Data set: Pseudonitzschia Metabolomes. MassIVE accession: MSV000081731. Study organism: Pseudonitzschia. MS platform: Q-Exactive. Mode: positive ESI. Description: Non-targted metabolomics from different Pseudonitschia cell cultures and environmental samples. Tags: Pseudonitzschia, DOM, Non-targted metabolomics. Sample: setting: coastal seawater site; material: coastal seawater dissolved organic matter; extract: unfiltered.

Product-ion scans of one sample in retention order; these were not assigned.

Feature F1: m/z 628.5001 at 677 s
strong (>30%): 89.0599 133.0861
medium (5-30%): 85.1014 87.0443 97.1014 117.0912 177.1124 285.2786 611.4764
weak (<5%): 83.0858 99.1169 107.0705 111.1171 125.1326 131.0708 197.2269 221.1390 241.2543 283.1760 329.3056 415.2543 447.3493 628.5012

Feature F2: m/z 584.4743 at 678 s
strong (>30%): 89.0599 133.0860
medium (5-30%): 85.1014 87.0442 97.1013 117.0912 177.1124 285.2787 371.2287 567.4478
weak (<5%): 83.0857 99.1167 107.0706 111.1168 125.1322 127.1483 131.0705 161.1178 197.2265 221.1387 239.1492 241.2527 283.1756 327.2013 329.3051 447.3476 448.3510 584.4729

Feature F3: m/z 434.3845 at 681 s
strong (>30%): 89.0599 133.0859 195.1227 391.3430
medium (5-30%): 85.1016 107.0707 143.1880 151.0971 185.9038 254.1037
weak (<5%): 81.0335 99.1300 112.9848 165.9162

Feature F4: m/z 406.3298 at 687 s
strong (>30%): 283.2636 360.3240 406.3293
weak (<5%): 89.8596 164.9289 328.0843

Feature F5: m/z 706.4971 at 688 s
strong (>30%): 439.2039 495.2667 551.3294 607.3926 663.4552
medium (5-30%): 327.0775 383.1417

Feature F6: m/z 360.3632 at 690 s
strong (>30%): 91.0544 119.0857 360.3635
medium (5-30%): 240.2690 268.3000
weak (<5%): 242.2840 268.2709

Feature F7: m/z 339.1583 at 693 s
strong (>30%): 142.9388 339.1579

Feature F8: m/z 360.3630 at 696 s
strong (>30%): 91.0544 360.3634
medium (5-30%): 119.0858 268.3001
weak (<5%): 240.2693

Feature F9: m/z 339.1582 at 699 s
strong (>30%): 142.9388 339.1568
medium (5-30%): 259.1153
weak (<5%): 95.0857 109.1014 281.1199

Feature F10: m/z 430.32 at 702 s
strong (>30%): 311.2943 430.3240
medium (5-30%): 90.9768 158.9644 226.9518
weak (<5%): 95.0858

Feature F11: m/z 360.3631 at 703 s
strong (>30%): 91.0544 360.3634
medium (5-30%): 119.0858 268.3001
weak (<5%): 240.2682

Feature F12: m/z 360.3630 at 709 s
strong (>30%): 91.0544 360.3633
medium (5-30%): 119.0857 268.3000
weak (<5%): 240.2686

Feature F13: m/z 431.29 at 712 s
strong (>30%): 431.2909
medium (5-30%): 90.9768 158.9645 226.9521
weak (<5%): 312.2979 395.3142

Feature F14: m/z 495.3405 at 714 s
strong (>30%): 495.3423
medium (5-30%): 495.5700

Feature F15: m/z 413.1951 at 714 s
strong (>30%): 413.1953
medium (5-30%): 142.9388 372.1666
weak (<5%): 333.2379 371.1634

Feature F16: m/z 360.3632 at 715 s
strong (>30%): 91.0544 360.3633
medium (5-30%): 119.0857 268.3001
weak (<5%): 240.2684

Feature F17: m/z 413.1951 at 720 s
strong (>30%): 413.1953
medium (5-30%): 142.9389 372.1672
weak (<5%): 78.0910 82.9459 163.1811 306.1061 333.2377

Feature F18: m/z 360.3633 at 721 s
strong (>30%): 91.0544 360.3635
medium (5-30%): 119.0858 268.3001
weak (<5%): 240.2679

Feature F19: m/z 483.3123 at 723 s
strong (>30%): 159.0090 397.2755 483.3098
medium (5-30%): 347.2932
weak (<5%): 109.0262 451.3188

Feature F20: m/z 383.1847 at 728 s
strong (>30%): 383.1849
medium (5-30%): 142.9388
weak (<5%): 303.2274 324.3248

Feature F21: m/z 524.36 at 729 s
strong (>30%): 399.3091 524.3616
medium (5-30%): 444.3387
weak (<5%): 401.3171 483.3446 486.3816

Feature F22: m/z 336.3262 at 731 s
strong (>30%): 81.0702 83.0858 95.0857 97.1014 109.1014 121.1013 123.1169 301.2889 319.2999 336.3257
medium (5-30%): 79.0545 90.9769 93.0702 97.0651 100.0758 105.0703 107.0858 111.1171 114.0916 119.0858 133.1014 135.1171 137.1328 147.1171 149.1329 158.9646 161.1328 175.1487

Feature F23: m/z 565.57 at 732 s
strong (>30%): 282.2793 310.3102
medium (5-30%): 281.2953 299.3056 309.3262 327.3374 565.5654

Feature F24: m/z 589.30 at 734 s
strong (>30%): 589.3008
medium (5-30%): 385.1793 469.3512
weak (<5%): 142.9386 239.0863 453.1680 485.3470 509.3425

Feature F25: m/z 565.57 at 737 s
strong (>30%): 281.2950 282.2792 309.3264 310.3102
medium (5-30%): 299.3059 327.3375 565.5687
weak (<5%): 547.5603

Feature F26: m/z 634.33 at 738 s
strong (>30%): 226.9520 634.3311
medium (5-30%): 90.9768 158.9645 362.9272 514.3807
weak (<5%): 104.1069 177.1935 255.0753 288.9907 294.9378 593.3889

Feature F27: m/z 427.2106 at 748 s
strong (>30%): 427.2110
medium (5-30%): 142.9387 386.1830
weak (<5%): 90.9771 114.8510 263.9105 301.0577 347.2543

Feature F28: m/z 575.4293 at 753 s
strong (>30%): 575.4304
medium (5-30%): 291.1935 347.2195
weak (<5%): 78.9764 285.2429 371.1677

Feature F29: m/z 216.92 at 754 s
strong (>30%): 80.9482
medium (5-30%): 90.9768
weak (<5%): 107.9671

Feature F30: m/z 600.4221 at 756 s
strong (>30%): 342.2023 600.4218
medium (5-30%): 120.0030 303.1906 402.2241
weak (<5%): 144.0032 360.2144 582.4099

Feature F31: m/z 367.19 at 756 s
strong (>30%): 142.9389 367.1889
weak (<5%): 99.0822 129.8698 232.9504 257.2126 272.2834

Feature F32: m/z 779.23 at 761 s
strong (>30%): 91.0575 299.0605 300.0612 301.0597 356.0700 357.0693 361.0271
medium (5-30%): 92.0569 93.0545 167.0557 223.0640 224.0646 225.0435 225.0635 285.0097 286.0092 287.0071 302.0594 355.0693 358.0694 359.0291 360.0290 362.0271 372.1006 373.0994 432.0897 447.3451 659.4714

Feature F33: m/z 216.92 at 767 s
strong (>30%): 80.9482
medium (5-30%): 90.9768
weak (<5%): 107.9669

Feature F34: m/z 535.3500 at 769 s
strong (>30%): 467.3502 499.3763
medium (5-30%): 535.3497

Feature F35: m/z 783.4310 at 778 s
strong (>30%): 555.2230 783.4301
medium (5-30%): 270.9865 273.1796 329.0286
weak (<5%): 118.0498 147.0520 182.9698 245.8186 288.9976 332.9536 396.3394 521.1619 521.6914 579.3708 588.2314 606.5978 657.4419

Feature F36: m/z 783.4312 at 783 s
strong (>30%): 555.2222 783.4313
medium (5-30%): 270.9860 273.1800 329.0277
weak (<5%): 198.9658 228.9762 286.9803 288.9969 453.2857

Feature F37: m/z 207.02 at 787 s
strong (>30%): 115.9642 133.9748
medium (5-30%): 84.9599 116.9720 156.9910 165.9914 171.9712 183.9719 184.0022 192.9773 194.9663
weak (<5%): 102.9563 102.9704 113.9636 120.9811 126.9722 138.9805 155.9752 157.9736 162.9652 164.9820 165.1136 166.9787 174.9783 178.9715 178.9896 180.9765 202.0053

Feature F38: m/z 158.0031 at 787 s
strong (>30%): 97.0076 106.9919 125.0025
medium (5-30%): 78.9972
weak (<5%): 120.0236 130.0078 148.0185 158.0029

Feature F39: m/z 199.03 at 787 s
strong (>30%): 106.9918 125.0024 158.0028
medium (5-30%): 78.9971 97.0076 176.0133
weak (<5%): 130.0077 148.0184 188.9729

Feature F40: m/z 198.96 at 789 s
strong (>30%): 106.9919 125.0024 158.0028
medium (5-30%): 78.9971 97.0076 176.0133
weak (<5%): 130.0077 148.0184 188.9729

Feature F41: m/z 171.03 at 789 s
strong (>30%): 97.0076 120.0236 130.0079 148.0184
medium (5-30%): 78.9972
weak (<5%): 88.9526 102.0129 143.0395 147.9451

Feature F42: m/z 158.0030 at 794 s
strong (>30%): 97.0076 106.9919 125.0024
medium (5-30%): 78.9972
weak (<5%): 130.0077 148.0184 158.0028

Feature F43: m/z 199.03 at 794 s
strong (>30%): 106.9919 125.0024 158.0028
medium (5-30%): 78.9971 97.0076 176.0133
weak (<5%): 130.0077 148.0184 188.9729

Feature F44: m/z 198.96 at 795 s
strong (>30%): 106.9918 125.0023 158.0028
medium (5-30%): 78.9971 97.0075 176.0132
weak (<5%): 130.0076 148.0183 188.9729 196.9613

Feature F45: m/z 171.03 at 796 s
strong (>30%): 97.0076 120.0236 130.0079 148.0185
medium (5-30%): 78.9972
weak (<5%): 102.0130 143.0396

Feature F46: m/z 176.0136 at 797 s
strong (>30%): 106.9919 125.0025
medium (5-30%): 78.9972 97.0076 148.0185 158.0030 166.0291 176.0134
weak (<5%): 120.0236 130.0078 138.0341

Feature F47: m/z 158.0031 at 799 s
strong (>30%): 97.0076 106.9919 125.0025
medium (5-30%): 78.9972
weak (<5%): 130.0078 148.0185 158.0030

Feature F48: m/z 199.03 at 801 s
strong (>30%): 106.9919 125.0025 158.0029
medium (5-30%): 97.0076 176.0134
weak (<5%): 78.9972 130.0078 148.0185 188.9730 196.9615

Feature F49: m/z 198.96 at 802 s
strong (>30%): 106.9919 125.0025 158.0029
medium (5-30%): 97.0076 176.0134
weak (<5%): 78.9972 130.0078 148.0185 188.9730 196.9616

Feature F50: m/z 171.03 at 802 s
strong (>30%): 97.0077 120.0237 130.0080 148.0186
medium (5-30%): 78.9972
weak (<5%): 102.0130 143.0395 147.9454

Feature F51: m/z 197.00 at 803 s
strong (>30%): 168.9668 173.9820 186.9776 194.9663
medium (5-30%): 158.9827 166.9715 168.9877 170.9826 176.9932
weak (<5%): 107.0855 113.9638 122.0195 133.1013 135.1171 150.0146 150.9764 152.9715 156.9873 178.9511 179.1069 182.9870 184.9821
